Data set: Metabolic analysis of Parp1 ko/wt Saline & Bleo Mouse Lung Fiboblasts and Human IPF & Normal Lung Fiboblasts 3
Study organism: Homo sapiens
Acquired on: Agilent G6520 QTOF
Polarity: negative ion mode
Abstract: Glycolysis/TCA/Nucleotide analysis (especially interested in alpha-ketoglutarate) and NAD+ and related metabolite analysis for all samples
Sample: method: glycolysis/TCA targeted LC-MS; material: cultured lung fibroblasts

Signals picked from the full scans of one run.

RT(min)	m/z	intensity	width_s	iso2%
2.34	715.972	3.1e3	9	-
2.34	1005.971	3.0e3	11	-
2.34	469.940	3.0e3	9	-
2.34	989.012	2.8e3	9	-
2.34	1070.096	2.5e3	7	-
2.34	1058.040	2.4e3	6	-
2.34	503.964	2.3e3	6	-
2.34	201.037	2.2e3	11	-
2.34	889.013	2.1e3	7	-
2.34	887.984	2.1e3	8	-
2.34	882.991	2.0e3	12	-
2.34	284.266	1.9e3	47	-
2.34	281.247	1.9e3	114	-
2.34	908.051	1.9e3	14	-
2.34	627.996	1.8e3	6	-
2.34	1062.016	1.7e3	14	-
2.34	935.962	1.7e3	9	-
2.34	876.999	1.7e3	11	-
2.34	840.007	1.7e3	9	-
2.34	867.001	1.7e3	11	-
2.34	909.990	1.6e3	10	-
2.34	780.026	1.6e3	31	-
2.34	137.036	1.5e3	10	-
2.34	1174.221	1.5e3	6	-
2.34	197.060	1.4e3	11	-
2.34	347.008	1.4e3	24	-
2.34	345.012	1.3e3	11	-
2.34	242.176	1.3e3	10	-
2.34	293.081	1.3e3	7	-
2.34	319.018	1.2e3	9	-
2.34	994.024	1.2e3	12	-
2.34	963.001	1.1e3	4	-
2.34	952.020	1.1e3	10	-
2.34	990.002	1.1e3	12	-
2.34	734.020	1.0e3	8	-
2.34	1031.992	1.0e3	8	-
2.34	924.049	1.0e3	8	-
2.35	241.217	2.1e3	20	-
2.35	253.215	1.7e3	19	-
2.35	113.022	1.5e3	11	-
2.35	176.988	1.2e3	33	-
2.35	1005.016	1.1e3	8	-
2.35	709.939	1.0e3	15	-
2.45	722.511	1.1e3	20	-
2.45	766.535	1.0e3	27	-
2.50	116.971	1.2e3	99	-
2.60	285.100	3.0e3	208	-
2.62	151.053	1.6e3	5	-
2.70	235.181	1.1e3	57	-
2.87	176.986	1.1e3	19	-
2.87	154.945	1.1e3	10	-
2.92	210.929	1.1e3	22	-
2.99	1008.002	1.0e3	51	-
3.04	193.053	2.2e3	39	-
3.05	253.216	1.1e3	48	-
3.07	248.042	1.6e3	45	-
3.12	258.920	1.2e3	66	-
3.17	305.017	1.1e3	38	-
3.17	235.179	1.1e3	34	-
3.19	210.931	1.1e3	63	-
3.45	171.137	1.6e3	51	-
3.54	693.970	1.2e3	46	-
3.54	227.201	1.1e3	11	-
3.54	796.019	1.0e3	46	-
3.60	176.987	1.2e3	69	-
3.60	1005.974	1.1e3	17	-
3.64	256.236	2.5e3	210	-
3.67	193.051	1.8e3	9	-
3.67	248.042	1.6e3	43	-
3.67	227.201	1.5e3	34	-
3.85	284.267	1.8e3	76	-
3.92	235.178	1.0e3	33	-
3.97	210.933	1.1e3	10	-
4.04	253.216	1.2e3	40	-
4.04	269.246	1.0e3	17	-
4.07	885.543	1.0e3	17	-
4.07	121.034	1.0e3	13	-
4.15	305.021	1.0e3	22	-
4.22	285.100	2.6e3	177	-
4.25	241.216	1.9e3	69	-
4.34	121.032	1.4e3	45	-
4.35	217.008	2.7e3	16	-
4.39	177.039	1.0e3	61	-
4.44	215.032	3.0e3	21	-
4.54	227.201	2.0e3	52	-
4.55	235.180	1.4e3	42	-
4.62	116.971	1.3e3	68	-
4.67	258.921	1.2e3	12	-
4.69	215.029	1.0e3	23	-
4.70	154.946	1.4e3	61	-
4.79	130.086	1.1e3	45	-
4.80	248.042	1.6e3	61	-
4.85	193.053	1.9e3	262	-
4.89	249.034	5.3e3	461	-
4.90	210.931	1.2e3	98	-
4.99	258.919	1.2e3	42	-
5.07	115.075	1.6e3	85	-
5.10	208.070	1.3e3	45	-
5.14	176.044	1.6e3	219	-
5.14	263.052	1.4e3	161	-
